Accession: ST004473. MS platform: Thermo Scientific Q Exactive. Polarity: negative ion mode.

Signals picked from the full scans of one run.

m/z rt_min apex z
271.119 4.04 1.2e6 1
283.156 4.04 8.6e5 1
844.566 4.04 8.5e5 1
227.129 4.04 8.4e5 1
97.066 4.04 5.7e5 -
369.301 4.04 5.5e5 1
241.031 4.04 5.2e5 -
297.135 4.04 4.9e5 -
738.509 4.04 4.5e5 1
277.122 4.04 4.3e5 -
325.106 4.04 4.0e5 -
295.096 4.04 4.0e5 -
239.093 4.04 3.9e5 -
315.182 4.04 3.9e5 -
169.087 4.04 3.4e5 -
766.541 4.04 3.3e5 1
357.156 4.04 3.1e5 -
339.086 4.04 3.1e5 -
293.117 4.04 3.0e5 -
131.071 4.04 2.7e5 -
864.532 4.04 2.6e5 1
383.317 4.04 2.6e5 -
251.069 4.04 2.6e5 -
265.085 4.04 2.6e5 -
327.182 4.04 2.5e5 -
868.563 4.04 2.4e5 1
307.132 4.04 2.3e5 -
285.207 4.04 2.3e5 -
291.137 4.04 2.2e5 -
127.077 4.04 2.2e5 -
183.103 4.04 2.1e5 -
369.169 4.04 2.0e5 -
331.177 4.04 2.0e5 -
411.348 4.04 1.9e5 -
321.111 4.04 1.9e5 -
289.122 4.04 1.9e5 -
315.255 4.04 1.8e5 -
840.577 4.05 1.5e6 1
840.533 4.05 1.4e6 1
127.040 4.05 1.2e6 -
864.577 4.05 9.4e5 1
818.532 4.05 8.9e5 -
143.071 4.05 7.2e5 -
233.103 4.05 6.9e5 -
868.608 4.05 6.8e5 1
159.066 4.05 4.1e5 -
279.101 4.05 4.0e5 -
153.092 4.05 3.7e5 -
269.080 4.05 3.2e5 -
171.066 4.05 3.0e5 -
203.056 4.05 2.7e5 -
337.107 4.05 2.6e5 -
281.080 4.05 2.1e5 -
83.050 4.05 2.0e5 -
143.035 4.05 1.9e5 -
365.137 4.05 1.8e5 -
333.112 4.05 6.1e5 1
203.093 4.05 4.0e5 -
334.252 4.05 3.7e5 -
136.077 4.05 3.4e5 -
817.536 4.06 1.1e6 -
816.577 4.06 6.1e5 -
145.014 4.06 4.2e5 -
819.533 4.06 3.9e5 -
842.587 4.06 2.1e5 -
313.100 4.07 5.2e5 -
817.580 4.08 2.8e5 -
98.967 4.09 1.6e6 -
71.014 4.09 1.0e6 -
135.895 4.09 2.2e5 -
106.041 4.10 3.7e5 -
426.186 4.10 3.0e5 -
181.062 4.10 2.5e5 -
792.533 4.11 1.1e6 1
136.892 4.11 5.8e5 -
218.104 4.12 2.3e5 -
121.041 4.15 2.2e5 -
141.017 4.22 1.2e6 -
106.041 4.32 3.3e5 -
208.935 4.32 2.7e5 -
116.973 4.33 3.4e5 -
119.017 4.33 2.0e5 -
219.176 4.52 2.6e5 -
330.919 4.56 2.9e5 -
106.041 4.71 2.3e5 -
106.041 4.88 2.5e5 -
127.017 5.14 1.9e5 -
171.103 5.20 1.1e6 -
127.017 5.20 1.8e5 -
127.017 5.23 2.1e5 -
106.041 5.34 2.4e5 -
127.017 5.79 2.3e5 -
514.285 5.81 4.2e5 -
106.041 5.96 2.6e5 -
98.949 6.00 2.4e5 -
785.670 6.16 2.2e5 -
784.338 6.17 3.2e5 -
206.041 6.18 2.8e5 -
767.336 6.29 2.1e5 -
333.477 6.34 1.9e5 -
500.988 6.43 4.6e5 -
837.009 6.43 3.2e5 -
587.330 6.44 1.9e5 -
804.002 6.45 1.9e5 -
428.986 6.45 3.7e5 -
551.994 6.46 3.7e5 -
836.010 6.46 5.4e5 -
837.341 6.46 4.1e5 -
783.673 6.46 3.5e5 -
481.323 6.49 3.3e5 -
800.008 6.51 2.0e5 -
732.000 6.53 2.1e5 -
694.002 6.53 5.4e5 1
802.006 6.56 2.6e5 -
427.654 6.59 5.1e5 -
587.996 6.59 2.2e5 -
498.325 6.60 8.6e5 -
694.668 6.60 5.8e5 -
640.999 6.62 2.5e5 -
730.003 6.62 2.4e5 -
839.005 6.62 2.8e5 -
514.994 6.62 2.7e5 -
439.484 6.62 2.3e5 -
569.995 6.62 2.3e5 -
481.989 6.63 3.1e5 -
462.324 6.64 2.4e5 -
519.987 6.64 2.6e5 -
554.657 6.64 2.3e5 -
659.332 6.65 2.7e5 -
639.667 6.65 1.9e5 -
514.661 6.65 2.1e5 -
445.988 6.68 4.7e5 -
501.654 6.68 2.6e5 -
425.657 6.68 2.5e5 -
517.324 6.70 4.1e5 -
801.340 6.70 2.8e5 -
553.325 6.70 3.4e5 -
785.004 6.71 3.8e5 -
127.017 6.71 3.1e5 -
835.344 6.71 2.6e5 -
518.656 6.71 2.4e5 -
838.506 6.71 2.2e5 -
697.996 6.71 2.0e5 -
873.342 6.71 1.9e5 -
552.660 6.71 4.6e5 -
783.007 6.71 3.4e5 -
570.993 6.71 2.0e5 -
553.991 6.72 2.6e5 -
443.325 6.72 2.0e5 -
872.010 6.72 2.0e5 -
446.653 6.73 3.2e5 -
839.338 6.73 3.1e5 -
838.673 6.74 3.8e5 -
551.328 6.74 3.2e5 -
443.991 6.74 3.8e5 -
515.327 6.74 3.1e5 -
697.331 6.74 3.0e5 -
640.333 6.74 2.2e5 -
838.007 6.75 6.2e5 -
837.507 6.75 2.4e5 -
660.664 6.76 2.1e5 -
695.999 6.79 5.3e5 -
428.320 6.79 4.7e5 -
426.989 6.79 4.7e5 -
516.659 6.79 4.1e5 -
693.337 6.79 3.9e5 -
385.482 6.79 3.6e5 -
692.671 6.79 2.5e5 -
782.341 6.79 2.3e5 -
786.335 6.79 1.9e5 -
696.665 6.79 3.7e5 -
641.664 6.79 2.6e5 -
106.041 6.79 2.3e5 -
658.667 6.79 2.3e5 -
803.337 6.79 2.1e5 -
444.656 6.80 4.5e5 -
836.676 6.80 3.9e5 -
550.663 6.80 2.8e5 -
482.655 6.80 2.4e5 -
499.657 6.80 7.6e5 -
500.322 6.80 6.0e5 -
944.013 6.80 2.2e5 1
447.319 6.81 2.6e5 -
642.330 6.81 2.2e5 -
459.994 6.81 2.0e5 -
802.671 6.81 2.9e5 -
605.663 6.81 2.3e5 -
464.321 6.81 2.2e5 -
891.009 6.82 1.8e5 -
598.494 6.82 1.9e5 -
606.330 6.82 1.8e5 -
497.660 6.83 6.3e5 -
766.670 6.83 2.3e5 -
677.000 6.83 2.2e5 -
496.328 6.83 2.1e5 -
541.496 6.83 1.8e5 -
840.004 6.83 4.2e5 -
380.489 6.83 3.3e5 -
241.031 6.83 2.5e5 -
800.675 6.83 2.2e5 -
568.996 6.83 2.1e5 -
386.481 6.83 1.9e5 -
410.652 6.86 2.8e5 -
582.378 6.86 3.9e5 1
806.499 6.86 3.3e5 1
810.530 6.86 2.8e5 1
604.997 6.86 2.2e5 -
933.535 6.86 2.1e5 1
461.658 6.86 2.1e5 -
296.617 6.87 3.0e5 -
605.324 6.87 2.0e5 -
834.529 6.87 1.9e5 1
619.290 6.87 1.5e6 1
514.285 6.87 9.3e5 1
476.279 6.87 7.7e5 1
544.318 6.87 3.8e5 1
508.341 6.87 3.4e5 1
504.310 6.87 2.3e5 -
595.289 6.87 2.1e5 -
488.248 6.87 2.0e5 -
524.300 6.88 9.0e5 1
478.295 6.88 5.8e5 1
229.108 6.88 2.7e5 -
100.004 6.88 2.7e5 -
462.287 6.88 2.7e5 -
433.236 6.88 2.1e5 -
597.495 6.88 2.0e5 -
568.268 6.88 2.0e5 -
313.239 6.88 1.8e5 -
410.201 6.88 1.8e5 -
489.491 6.89 7.5e5 -
600.324 6.89 7.3e5 1
435.490 6.89 6.4e5 -
302.982 6.89 6.2e5 -
557.322 6.89 6.0e5 -
146.967 6.89 4.9e5 -
276.480 6.89 4.2e5 -
426.323 6.89 3.9e5 -
571.289 6.89 3.4e5 -
528.310 6.89 3.3e5 -
496.269 6.89 3.2e5 -
409.321 6.89 2.8e5 -
544.491 6.89 2.3e5 -
642.996 6.89 2.2e5 -
429.651 6.89 2.1e5 -
409.236 6.89 1.9e5 -
457.236 6.89 1.8e5 -
463.988 6.89 9.4e5 -
411.984 6.89 8.5e5 -
410.985 6.89 7.6e5 -
491.488 6.89 5.7e5 -
463.655 6.89 3.3e5 -
492.487 6.89 3.1e5 -
623.997 6.89 2.7e5 1
413.981 6.89 2.4e5 -
359.979 6.89 2.2e5 -
545.490 6.89 1.8e5 -
445.322 6.90 4.9e5 -
465.985 6.90 4.0e5 -
480.658 6.90 3.4e5 -
543.493 6.90 2.6e5 -
305.161 6.90 2.4e5 -
70.965 6.90 2.1e5 -
72.963 6.90 2.0e5 -
409.987 6.91 1.5e6 -
381.488 6.91 6.8e5 -
178.051 6.91 5.3e5 -
110.917 6.91 5.1e5 -
275.481 6.91 4.2e5 -
487.494 6.91 3.9e5 -
412.982 6.91 2.9e5 -
498.263 6.91 2.8e5 -
458.996 6.91 2.3e5 -
192.067 6.91 2.3e5 -
622.000 6.91 2.1e5 -
407.990 6.91 1.1e6 -
299.986 6.91 1.1e6 -
127.944 6.91 9.4e5 -
383.485 6.91 9.0e5 -
461.991 6.91 8.7e5 -
408.988 6.91 8.2e5 -
305.977 6.91 8.2e5 -
517.990 6.91 6.9e5 -
384.484 6.91 6.5e5 -
488.493 6.91 6.2e5 -
252.974 6.91 4.8e5 -
438.485 6.91 4.6e5 -
516.992 6.91 4.3e5 -
352.989 6.91 4.2e5 -
300.985 6.91 3.1e5 -
479.992 6.91 3.0e5 -
406.991 6.91 3.0e5 -
299.223 6.91 2.8e5 -
408.655 6.91 2.4e5 -
658.001 6.91 2.2e5 -
595.498 6.91 1.8e5 -
382.487 6.92 9.8e5 -
327.486 6.92 9.4e5 -
498.991 6.92 8.9e5 -
695.334 6.92 5.5e5 -
479.326 6.92 2.2e5 -
307.974 6.92 2.0e5 -
246.983 6.92 1.4e6 -
331.480 6.92 1.0e6 -
250.977 6.93 1.6e6 -
106.923 6.93 1.5e6 -
332.479 6.93 5.1e5 -
108.920 6.93 1.5e6 -
277.478 6.93 3.2e5 -
91.967 6.94 9.1e5 -
285.208 6.94 5.1e5 -
434.491 6.94 4.0e5 -
172.098 6.94 2.4e5 -
357.982 6.94 1.1e6 -
199.970 6.94 1.1e6 -
460.993 6.94 1.1e6 -
437.487 6.94 6.5e5 -
542.494 6.94 2.2e5 -
464.987 6.95 1.3e6 -
515.993 6.95 8.4e5 -
358.981 6.95 7.8e5 -
496.994 6.95 4.5e5 -
466.984 6.95 4.2e5 -
513.996 6.95 3.7e5 -
251.069 6.95 2.0e5 -
411.318 6.95 1.9e5 -
436.488 6.95 7.5e5 -
490.490 6.95 7.3e5 -
353.988 6.95 7.3e5 -
319.241 6.95 5.9e5 1
304.979 6.95 2.8e5 -
659.998 6.95 2.5e5 -
405.993 6.95 2.4e5 -
766.004 6.95 2.2e5 -
165.032 6.95 2.2e5 -
274.483 6.96 2.6e5 -
326.488 6.96 2.4e5 -
178.950 6.96 1.9e5 -
158.082 6.96 8.2e5 -
145.070 6.96 3.7e5 -
102.020 6.96 3.0e5 -
203.043 6.96 2.9e5 -
159.025 6.96 2.6e5 -
518.989 6.96 2.3e5 -
291.210 6.97 3.4e5 -
103.023 6.97 2.6e5 -
143.035 6.97 2.2e5 -
70.965 6.97 1.9e5 -
803.337 6.97 1.8e5 -
71.014 6.97 6.4e5 -
596.496 6.97 2.2e5 -
139.043 6.97 2.0e5 -
159.066 6.98 6.7e5 -
108.029 6.98 1.2e6 -
131.035 6.98 1.0e6 -
159.086 6.98 5.7e5 -
223.038 6.98 2.5e5 -
481.325 6.98 1.9e5 -
105.019 6.98 1.9e5 -
144.030 6.99 7.2e5 -
215.093 6.99 7.0e5 -
100.040 6.99 2.3e5 -
94.991 6.99 2.3e5 -
146.054 6.99 2.2e5 -
464.302 7.00 5.5e5 -
117.056 7.00 3.6e5 -
112.999 7.00 1.9e5 -
198.954 7.01 4.5e5 -
144.067 7.01 4.2e5 -
208.065 7.01 1.2e6 -
88.004 7.01 7.1e5 -
137.036 7.01 2.9e5 -
201.077 7.02 3.9e5 -
130.059 7.02 3.2e5 -
171.066 7.02 2.9e5 -
216.981 7.02 2.3e5 -
200.932 7.03 2.0e5 -
276.932 7.03 1.9e5 -
111.045 7.04 2.0e5 -
116.035 7.04 6.4e5 1
332.916 7.04 2.1e5 -
241.108 7.04 2.0e5 -
146.867 7.05 7.7e5 -
77.015 7.05 5.7e5 -
148.864 7.05 2.8e5 -
74.025 7.05 2.7e5 -
87.009 7.05 1.5e6 1
144.870 7.05 8.1e5 -
96.922 7.05 7.6e5 -
127.040 7.05 6.2e5 -
161.046 7.05 2.2e5 -
330.919 7.06 4.5e5 -
125.900 7.06 2.4e5 -
185.082 7.06 2.3e5 -
312.909 7.06 2.0e5 -
130.889 7.06 1.8e5 -
108.902 7.06 2.5e5 -
130.957 7.07 8.5e5 -
157.051 7.07 3.2e5 -
74.024 7.07 3.1e5 -
